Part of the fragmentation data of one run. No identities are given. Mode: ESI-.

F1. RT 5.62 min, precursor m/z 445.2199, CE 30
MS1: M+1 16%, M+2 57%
179.8944 | 55%
313.2560 | 88%
331.2670 | 100%
429.6783 | 73%

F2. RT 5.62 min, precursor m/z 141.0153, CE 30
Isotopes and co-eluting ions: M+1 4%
73.5795 | 100%
89.2414 | 100%

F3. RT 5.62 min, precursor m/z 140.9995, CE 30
87.6785 | 95%
120.2331 | 100%
120.2437 | 98%

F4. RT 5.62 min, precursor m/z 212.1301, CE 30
92.0489 | 34%
134.0268 | 5%
136.0421 | 28%
140.9999 | 35%
146.0959 | 52%
148.1117 | 100%
156.0109 | 24%

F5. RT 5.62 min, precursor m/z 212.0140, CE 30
92.0490 | 33%
134.0266 | 6%
136.0424 | 24%
141.0000 | 34%
146.0959 | 52%
148.1116 | 100%
156.0110 | 24%
212.0135 | 7%

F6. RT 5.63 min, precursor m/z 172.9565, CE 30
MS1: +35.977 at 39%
76.9683 | 2%
154.9458 | 100%
172.9564 | 21%

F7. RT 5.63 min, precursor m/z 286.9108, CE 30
214.9127 | 7%
232.9235 | 100%

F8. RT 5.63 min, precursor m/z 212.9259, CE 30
92.0492 | 17%
93.0522 | 17%
136.0424 | 16%
137.0454 | 7%
141.0001 | 13%
142.0031 | 22%
147.0995 | 51%
148.1117 | 8%
149.1150 | 100%
156.0110 | 10%
157.0145 | 14%

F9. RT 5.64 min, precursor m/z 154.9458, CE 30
72.9915 | 2%
102.8480 | 1%
121.1108 | 1%
154.9458 | 100%

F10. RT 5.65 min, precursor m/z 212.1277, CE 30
92.0489 | 31%
134.0268 | 5%
136.0421 | 24%
140.9999 | 33%
146.0960 | 46%
148.1116 | 100%
156.0112 | 21%

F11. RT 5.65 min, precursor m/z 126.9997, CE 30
80.2545 | 100%
85.1698 | 94%

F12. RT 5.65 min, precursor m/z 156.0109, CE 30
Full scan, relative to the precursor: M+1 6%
78.9718 | 1%
79.9794 | 4%
92.0490 | 48%
156.0109 | 100%

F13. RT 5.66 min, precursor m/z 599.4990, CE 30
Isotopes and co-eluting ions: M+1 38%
103.6362 | 100%
158.6552 | 89%
203.1945 | 87%
321.5714 | 80%
413.9607 | 90%

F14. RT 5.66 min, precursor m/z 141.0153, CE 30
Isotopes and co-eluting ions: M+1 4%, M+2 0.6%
85.7085 | 100%
120.2358 | 93%

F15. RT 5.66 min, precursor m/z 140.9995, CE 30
89.1138 | 100%
90.6977 | 90%

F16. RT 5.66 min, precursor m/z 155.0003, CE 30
72.9917 | 100%
145.4196 | 28%

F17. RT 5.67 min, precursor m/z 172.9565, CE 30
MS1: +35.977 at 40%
154.9458 | 100%
172.9565 | 20%

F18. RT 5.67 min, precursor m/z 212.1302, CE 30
92.0490 | 32%
134.0265 | 7%
136.0421 | 26%
140.9998 | 35%
146.0959 | 47%
148.1116 | 100%
156.0110 | 24%

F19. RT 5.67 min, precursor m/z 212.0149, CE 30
92.0489 | 33%
134.0264 | 5%
136.0421 | 22%
140.9999 | 36%
146.0959 | 46%
148.1116 | 100%
156.0109 | 21%
212.0143 | 7%

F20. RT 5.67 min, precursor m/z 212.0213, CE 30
92.0490 | 33%
134.0268 | 6%
136.0420 | 23%
140.9999 | 33%
146.0959 | 52%
148.1116 | 100%
156.0107 | 18%
212.0249 | 12%

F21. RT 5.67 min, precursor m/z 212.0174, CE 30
92.0490 | 30%
136.0423 | 22%
141.0000 | 30%
146.0958 | 44%
148.1116 | 100%
156.0109 | 21%

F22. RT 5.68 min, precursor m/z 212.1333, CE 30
92.0489 | 35%
134.0264 | 6%
136.0420 | 23%
140.9999 | 33%
146.0959 | 54%
148.1116 | 100%
156.0109 | 24%

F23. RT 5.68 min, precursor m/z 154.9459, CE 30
72.9913 | 2%
89.6961 | 1%
92.9438 | 1%
154.9459 | 100%

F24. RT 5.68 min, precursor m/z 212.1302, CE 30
92.0490 | 31%
134.0266 | 6%
136.0421 | 24%
140.9998 | 32%
146.0959 | 45%
148.1116 | 100%
156.0110 | 22%

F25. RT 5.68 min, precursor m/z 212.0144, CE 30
92.0490 | 31%
134.0264 | 6%
136.0421 | 25%
141.0000 | 33%
146.0958 | 49%
148.1116 | 100%
156.0111 | 23%

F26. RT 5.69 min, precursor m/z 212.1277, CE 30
92.0490 | 29%
136.0422 | 23%
141.0000 | 33%
146.0959 | 43%
148.1116 | 100%
156.0109 | 22%

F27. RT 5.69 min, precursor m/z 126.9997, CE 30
70.4056 | 93%
70.7495 | 100%
73.0194 | 94%
115.1299 | 100%

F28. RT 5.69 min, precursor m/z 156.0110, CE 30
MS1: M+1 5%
78.9718 | 2%
79.9794 | 1%
92.0490 | 47%
156.0109 | 100%

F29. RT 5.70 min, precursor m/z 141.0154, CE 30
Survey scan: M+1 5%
71.6117 | 86%
90.6323 | 96%
105.7828 | 100%

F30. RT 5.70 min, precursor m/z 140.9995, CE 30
75.1146 | 85%
100.2291 | 85%
102.7102 | 76%
108.5315 | 100%
124.3529 | 78%

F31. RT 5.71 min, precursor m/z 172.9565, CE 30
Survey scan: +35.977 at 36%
154.9458 | 100%
172.9564 | 19%

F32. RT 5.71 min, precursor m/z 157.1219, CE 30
75.0070 | 5%
89.0231 | 3%
93.0525 | 5%
96.9745 | 3%
98.9374 | 12%
113.9245 | 57%
157.1219 | 100%

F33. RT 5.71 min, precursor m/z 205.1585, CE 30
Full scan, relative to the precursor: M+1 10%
115.8360 | 1%
139.0204 | 1%
139.9941 | 1%
195.0421 | 1%
201.7892 | 2%
205.1584 | 100%

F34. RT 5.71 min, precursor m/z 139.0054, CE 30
79.0121 | 5%
86.8744 | 4%
96.9585 | 100%
139.0050 | 33%

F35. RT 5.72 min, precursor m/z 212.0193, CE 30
92.0490 | 30%
134.0265 | 6%
136.0422 | 22%
140.9999 | 32%
146.0959 | 46%
148.1116 | 100%
156.0110 | 23%

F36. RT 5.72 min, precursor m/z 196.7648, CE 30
74.8880 | 53%
126.4684 | 55%
154.9464 | 79%
176.9287 | 100%

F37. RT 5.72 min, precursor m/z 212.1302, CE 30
92.0489 | 32%
134.0267 | 5%
136.0422 | 25%
141.0001 | 34%
146.0960 | 56%
148.1117 | 100%
156.0111 | 24%

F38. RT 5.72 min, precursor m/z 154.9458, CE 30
72.9914 | 6%
85.9664 | 1%
154.9458 | 100%

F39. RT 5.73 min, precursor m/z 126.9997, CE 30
71.8059 | 98%
72.8242 | 99%
92.4610 | 96%
97.1577 | 100%
110.5826 | 86%

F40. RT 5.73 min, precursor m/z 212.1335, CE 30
92.0490 | 32%
134.0267 | 6%
136.0421 | 23%
141.0000 | 36%
146.0959 | 48%
148.1116 | 100%
156.0110 | 23%

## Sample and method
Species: Homo sapiens
Mass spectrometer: Thermo Q Exactive Plus Orbitrap
Study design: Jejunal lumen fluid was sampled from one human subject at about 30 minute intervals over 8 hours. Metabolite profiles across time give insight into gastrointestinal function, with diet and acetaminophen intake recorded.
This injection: time: time point 3; material: jejunum lumen supernatant; method: CSH, negative mode; factor: Time point 3
Data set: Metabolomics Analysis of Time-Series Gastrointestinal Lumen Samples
